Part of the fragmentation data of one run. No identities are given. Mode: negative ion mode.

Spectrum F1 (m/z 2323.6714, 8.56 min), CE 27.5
(687.544, 100) (1062.137, 32) (297.568, 30) (688.087, 30) (688.545, 30) (438.825, 26) (319.049, 23) (243.113, 22) (183.829, 21) (248.016, 20)

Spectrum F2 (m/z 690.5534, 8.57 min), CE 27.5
(255.234, 100) (227.203, 65) (690.560, 33) (91.973, 19) (168.044, 18) (78.959, 13) (569.633, 7) (326.318, 7) (100.880, 6) (54.038, 6)

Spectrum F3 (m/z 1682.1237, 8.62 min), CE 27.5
(327.234, 100) (283.243, 51) (722.625, 38) (281.250, 35) (1447.849, 32) (1614.363, 30) (846.019, 28) (586.888, 28) (559.008, 27) (521.314, 26) (255.234, 23) (272.767, 22) (297.959, 19) (250.199, 18) (118.471, 13) (124.261, 13) (125.276, 13) (129.947, 13) (132.366, 12)

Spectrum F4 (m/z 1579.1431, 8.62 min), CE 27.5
(687.544, 100) (168.045, 11) (896.544, 11) (1318.408, 10) (666.429, 10) (848.447, 9) (472.242, 9) (133.637, 5) (134.907, 4) (124.929, 4) (118.218, 4) (117.720, 4) (116.689, 4)

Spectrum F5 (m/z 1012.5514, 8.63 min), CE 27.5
(112.987, 100) (91.978, 32) (91.972, 19) (639.035, 13) (533.130, 12) (654.187, 11) (163.172, 10) (107.107, 9)

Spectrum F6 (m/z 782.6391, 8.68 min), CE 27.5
(722.617, 100) (168.044, 47) (78.959, 14) (91.975, 3) (122.987, 2)

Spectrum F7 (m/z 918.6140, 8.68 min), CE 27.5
(112.987, 100) (91.974, 8) (722.617, 5) (91.979, 3) (254.033, 3) (508.069, 2) (852.304, 2) (72.950, 2) (599.072, 2) (177.859, 2) (237.060, 2)

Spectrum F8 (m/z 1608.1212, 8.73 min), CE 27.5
(303.233, 100) (255.234, 43) (304.237, 24) (766.540, 22) (767.544, 18) (480.311, 11) (259.244, 8) (256.237, 8) (168.044, 4) (481.313, 3) (224.070, 3) (1350.671, 2) (706.801, 2) (989.697, 2) (462.303, 2) (975.282, 2) (640.693, 2) (314.751, 2) (205.197, 2) (303.287, 2) (377.467, 2) (375.000, 2) (360.480, 2) (266.204, 1) (357.456, 1) (196.860, 1) (148.493, 1) (142.567, 1)

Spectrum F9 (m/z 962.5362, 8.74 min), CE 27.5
(112.987, 100) (91.972, 29) (91.979, 29) (832.523, 8) (696.781, 8) (348.928, 8) (145.938, 7) (729.952, 7) (292.989, 7) (568.734, 7) (85.894, 6) (69.878, 6)

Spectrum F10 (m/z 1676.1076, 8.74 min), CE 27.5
(303.233, 100) (255.234, 53) (1388.716, 37) (620.771, 32) (475.774, 32) (331.072, 31) (425.209, 30) (401.889, 27) (208.174, 25) (340.066, 25) (230.742, 25) (368.331, 25) (204.097, 22) (263.982, 22)

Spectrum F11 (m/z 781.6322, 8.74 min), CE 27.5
(721.611, 100) (168.044, 38) (91.977, 27) (78.960, 11) (328.188, 6)

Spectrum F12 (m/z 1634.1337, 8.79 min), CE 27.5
(303.233, 100) (255.234, 28) (766.540, 27) (281.248, 25) (792.556, 12) (1266.565, 10) (259.244, 9) (480.311, 9) (416.456, 7) (423.752, 7) (141.728, 4) (145.237, 4) (124.954, 4) (113.435, 3)

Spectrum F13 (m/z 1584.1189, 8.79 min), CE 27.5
(303.233, 100) (281.249, 75) (255.234, 54) (742.541, 43) (766.541, 32) (253.217, 32) (279.233, 29) (480.309, 14) (1437.538, 14) (614.910, 13) (850.092, 12) (471.912, 12) (345.820, 11) (268.937, 10) (372.463, 9) (351.800, 9) (260.566, 8) (255.255, 8) (139.296, 7)

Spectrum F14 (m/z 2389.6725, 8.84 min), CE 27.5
(303.233, 100) (766.541, 44) (255.233, 40) (480.309, 12) (767.544, 9) (304.236, 8) (259.243, 6) (224.070, 2) (168.044, 2) (256.237, 2) (462.299, 2) (766.399, 1) (255.205, 1)

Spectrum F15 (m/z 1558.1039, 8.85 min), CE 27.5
(303.233, 100) (253.218, 86) (255.233, 82) (716.531, 46) (766.546, 31) (1367.030, 17) (256.678, 14) (371.769, 12) (216.029, 11) (190.024, 11) (192.169, 9) (140.364, 9) (133.673, 8)

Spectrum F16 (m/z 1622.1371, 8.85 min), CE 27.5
(303.233, 100) (255.233, 48) (766.546, 35) (304.236, 24) (777.174, 17) (1056.048, 16) (485.359, 14) (434.429, 13) (211.157, 10) (168.780, 9) (143.451, 8) (145.379, 8) (118.133, 8)

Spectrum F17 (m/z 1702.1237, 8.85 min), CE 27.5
(399.244, 100) (731.110, 98) (331.985, 86) (494.073, 85) (405.405, 72) (250.127, 65) (157.937, 52) (121.641, 44)

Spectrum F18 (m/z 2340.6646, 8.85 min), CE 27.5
(303.233, 100) (766.543, 66) (2234.311, 45) (1386.335, 39) (716.523, 37) (255.231, 33) (358.448, 33) (1241.749, 33) (443.449, 31) (499.911, 27) (253.216, 25) (187.557, 22) (230.595, 22) (179.635, 19)

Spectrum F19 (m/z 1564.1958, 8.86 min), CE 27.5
(722.618, 100) (1458.132, 22) (1474.788, 17) (168.043, 12) (259.570, 12) (131.980, 10) (128.513, 9) (119.745, 8)

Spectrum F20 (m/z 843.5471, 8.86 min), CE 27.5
(61.988, 100) (303.233, 28) (91.978, 15) (304.239, 13) (572.801, 9) (78.041, 7)

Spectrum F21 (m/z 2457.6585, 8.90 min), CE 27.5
(303.232, 100) (766.544, 93) (1773.209, 65) (255.235, 59) (523.670, 55) (456.487, 52) (299.929, 46) (196.291, 45) (264.747, 44) (277.526, 44) (268.118, 43) (197.073, 39) (192.317, 38)

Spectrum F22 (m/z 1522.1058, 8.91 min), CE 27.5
(288.292, 100) (740.549, 45) (241.217, 34) (152.997, 6) (287.284, 4) (469.255, 3) (288.343, 3) (724.702, 3) (1447.186, 3) (1010.496, 3) (1120.519, 3) (1316.786, 3) (220.256, 2) (171.009, 2) (249.981, 2)

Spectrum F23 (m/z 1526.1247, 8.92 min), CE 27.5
(303.234, 100) (766.539, 40) (289.295, 25) (255.233, 23) (1145.469, 21) (740.545, 19) (316.725, 18) (355.159, 18) (109.370, 18) (531.029, 17) (110.486, 16)

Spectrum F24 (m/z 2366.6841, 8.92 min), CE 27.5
(303.233, 100) (2324.876, 49) (766.539, 46) (1462.876, 45) (835.474, 44) (337.385, 41) (281.250, 36) (479.508, 31) (326.196, 28) (243.271, 25)

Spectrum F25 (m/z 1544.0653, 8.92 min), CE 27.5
(683.754, 100) (1173.671, 98) (549.919, 86) (1493.771, 85) (1163.411, 83) (600.296, 80) (182.284, 73) (137.377, 68) (125.984, 65)

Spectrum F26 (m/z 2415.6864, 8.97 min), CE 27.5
(303.233, 100) (766.538, 30) (255.233, 27) (792.561, 21) (281.249, 16) (304.237, 9) (259.244, 8) (480.310, 8) (767.543, 6) (628.588, 4) (447.459, 4) (271.970, 4) (340.030, 3)

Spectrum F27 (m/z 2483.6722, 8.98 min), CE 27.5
(1587.148, 100) (1309.697, 85) (478.292, 65) (209.529, 60) (174.547, 54)

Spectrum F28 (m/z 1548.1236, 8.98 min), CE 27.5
(288.293, 100) (740.552, 37) (241.217, 37) (741.555, 20) (1447.824, 18) (471.074, 17) (600.742, 15) (564.753, 13) (238.753, 11) (157.828, 11) (177.799, 10) (181.314, 9) (115.608, 7)

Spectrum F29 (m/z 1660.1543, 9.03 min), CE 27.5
(303.233, 100) (281.249, 52) (792.557, 31) (304.237, 27) (793.549, 24) (506.323, 13) (909.269, 13) (392.001, 11) (590.472, 11) (292.173, 11) (282.252, 10) (396.599, 10) (259.984, 9) (325.297, 9) (191.843, 9) (179.455, 7) (137.412, 7) (134.800, 7) (146.310, 6)

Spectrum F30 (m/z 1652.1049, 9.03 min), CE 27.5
(1203.960, 100) (1534.901, 97) (917.140, 94) (358.664, 83) (516.015, 75) (294.195, 70) (243.882, 68) (180.873, 51)

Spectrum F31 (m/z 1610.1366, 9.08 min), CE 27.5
(279.233, 100) (303.233, 84) (281.249, 34) (255.233, 30) (742.540, 22) (304.237, 21) (792.559, 19) (280.236, 19) (793.562, 18) (743.543, 13) (282.251, 8) (506.325, 7) (256.237, 7) (259.243, 5) (480.312, 4) (224.070, 4) (168.044, 3) (255.209, 3) (281.218, 2) (748.732, 2) (318.764, 2) (754.834, 2) (255.151, 2) (181.087, 1) (179.649, 1)

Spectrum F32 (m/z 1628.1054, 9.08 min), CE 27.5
(112.987, 100) (279.233, 65) (742.539, 29) (255.234, 13) (721.926, 12) (439.453, 11) (1138.088, 11) (756.038, 10) (208.373, 8) (179.395, 8) (187.665, 8) (220.760, 7) (170.121, 6)

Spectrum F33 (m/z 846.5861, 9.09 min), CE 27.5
(89.025, 100) (279.233, 15) (91.974, 14) (255.233, 6) (91.980, 2) (686.593, 1) (233.889, 1) (87.010, 1) (650.647, 1) (459.537, 1) (299.838, 1) (229.005, 1) (200.246, 1) (710.400, 1) (124.960, 1) (59.047, 1) (63.920, 1)

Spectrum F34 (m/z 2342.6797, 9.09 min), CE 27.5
(279.233, 100) (255.233, 45) (742.543, 34) (303.233, 31) (743.545, 18) (280.237, 14) (766.538, 14) (256.237, 9) (767.544, 8) (768.556, 7) (480.311, 6) (2130.720, 5) (259.245, 5) (794.334, 4) (304.237, 4) (184.232, 2) (171.165, 2)

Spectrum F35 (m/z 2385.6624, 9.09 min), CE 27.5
(279.234, 100) (742.541, 59) (255.234, 39) (1696.139, 25) (729.017, 22) (636.369, 19) (616.780, 17) (405.418, 16) (254.081, 16) (298.403, 13) (184.054, 13)

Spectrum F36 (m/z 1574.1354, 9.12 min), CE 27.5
(279.233, 100) (255.234, 38) (742.536, 36) (1127.464, 10) (926.522, 9) (584.855, 8) (478.644, 7) (314.221, 7) (179.337, 4) (132.683, 4) (130.544, 4) (119.698, 3)

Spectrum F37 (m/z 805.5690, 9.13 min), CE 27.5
(280.237, 100) (279.233, 76) (281.239, 59) (256.237, 33) (255.233, 27) (257.240, 18) (282.242, 15) (745.549, 12) (327.232, 6) (168.044, 5) (258.243, 5) (482.315, 4) (91.977, 3) (283.243, 3) (481.313, 3) (284.245, 3) (494.292, 3) (328.235, 3) (224.070, 2) (78.959, 2) (280.269, 2) (299.782, 1) (433.166, 1) (235.098, 1) (172.988, 1)

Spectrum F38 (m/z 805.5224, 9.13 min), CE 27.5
(280.236, 100) (279.233, 77) (281.239, 54) (256.237, 35) (255.234, 29) (257.240, 17) (282.242, 16) (745.552, 9) (91.974, 6) (327.232, 5) (258.241, 5) (168.044, 4) (328.237, 4) (283.244, 4) (482.316, 3) (284.246, 3) (255.209, 2) (481.312, 2) (744.550, 2) (224.070, 2) (480.311, 2) (483.316, 2) (169.048, 2) (59.014, 1) (434.521, 1) (78.959, 1) (316.125, 1)

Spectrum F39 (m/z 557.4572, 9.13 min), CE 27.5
(557.458, 100) (539.450, 14) (495.456, 14) (91.978, 7) (91.972, 6) (61.942, 6) (520.821, 4) (350.882, 4) (385.909, 3) (397.750, 3) (64.949, 3) (524.226, 3) (126.039, 3) (192.123, 3) (124.942, 3) (82.051, 3)

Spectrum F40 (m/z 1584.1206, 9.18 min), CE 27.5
(279.233, 100) (303.233, 92) (255.233, 66) (766.542, 36) (742.540, 33) (480.312, 12) (1114.403, 11) (1072.960, 9) (573.845, 8) (725.242, 8) (685.293, 8) (259.242, 7) (319.890, 7) (168.044, 6) (178.663, 6) (194.149, 5) (203.784, 5)

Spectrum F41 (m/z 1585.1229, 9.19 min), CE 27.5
(279.234, 100) (303.233, 72) (255.234, 58) (742.542, 29) (280.236, 18) (767.546, 17) (743.550, 16) (304.236, 13) (766.542, 12) (480.308, 10) (1519.113, 9) (386.335, 8) (662.618, 8) (484.617, 8) (617.755, 7) (513.431, 7) (553.516, 7) (314.379, 6) (267.370, 6) (204.144, 5) (123.142, 4)

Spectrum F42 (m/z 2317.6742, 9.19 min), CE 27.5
(279.233, 100) (742.541, 43) (255.233, 30) (743.546, 8) (280.236, 8) (480.310, 7) (256.237, 2) (168.044, 2) (462.304, 2) (742.404, 2) (224.070, 1) (279.266, 1)

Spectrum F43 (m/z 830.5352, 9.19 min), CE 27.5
(279.233, 100) (280.237, 99) (281.245, 53) (282.252, 39) (283.256, 13) (770.565, 8) (327.234, 7) (168.044, 5) (507.329, 4) (224.070, 3) (508.332, 3) (520.304, 2) (91.973, 2) (91.979, 2) (506.324, 2) (78.959, 2) (225.072, 1) (169.048, 1) (637.121, 1) (501.965, 1)

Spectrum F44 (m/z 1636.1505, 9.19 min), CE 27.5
(279.233, 100) (303.234, 74) (281.250, 38) (307.266, 30) (742.542, 22) (1339.345, 20) (556.411, 17) (509.921, 15) (255.235, 14) (354.614, 13)

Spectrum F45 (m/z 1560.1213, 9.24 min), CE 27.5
(279.233, 100) (742.540, 34) (255.233, 34) (480.310, 6) (224.069, 2) (168.044, 1) (462.300, 1) (504.311, 1)

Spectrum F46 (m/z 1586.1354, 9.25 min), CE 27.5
(279.233, 100) (281.249, 20) (768.555, 17) (742.540, 17) (255.233, 16) (506.326, 3) (480.310, 3) (168.044, 2) (224.070, 2)

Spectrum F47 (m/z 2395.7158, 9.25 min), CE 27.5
(279.234, 100) (281.249, 34) (768.553, 24) (303.234, 18) (1095.077, 17) (1731.320, 15) (1130.760, 12) (1023.197, 12) (275.866, 11) (561.914, 11) (553.925, 11) (238.747, 10) (273.507, 9) (302.838, 9) (208.972, 8)

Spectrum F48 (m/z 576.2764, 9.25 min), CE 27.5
(91.977, 100) (166.812, 28) (445.794, 25) (227.779, 25)

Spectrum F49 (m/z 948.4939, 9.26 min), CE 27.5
(91.978, 100) (909.515, 97) (119.101, 90) (171.197, 78) (75.105, 71)

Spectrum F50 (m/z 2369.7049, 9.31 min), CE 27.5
(279.233, 100) (768.558, 31) (281.248, 27) (742.543, 18) (255.233, 13) (769.560, 9) (280.237, 7) (279.202, 5) (1828.590, 5) (506.327, 4) (674.509, 4) (1496.130, 4) (743.531, 3) (265.834, 3) (165.074, 2) (181.762, 2)

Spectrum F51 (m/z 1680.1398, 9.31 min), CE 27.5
(279.233, 100) (474.807, 53) (1264.694, 49) (1288.943, 47) (388.461, 46) (228.363, 32) (168.044, 28) (170.757, 28)

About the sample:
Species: Mus musculus
Acquired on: Thermo Q Exactive Orbitrap
Sample: medium: high-fat diet; treatment: vehicle; material: blood plasma; sample source: Plasma; diet: HFD; chromatography: Reversed phase; Thermo Acclaim C30 (150 x 2.1mm,3um)
Dataset: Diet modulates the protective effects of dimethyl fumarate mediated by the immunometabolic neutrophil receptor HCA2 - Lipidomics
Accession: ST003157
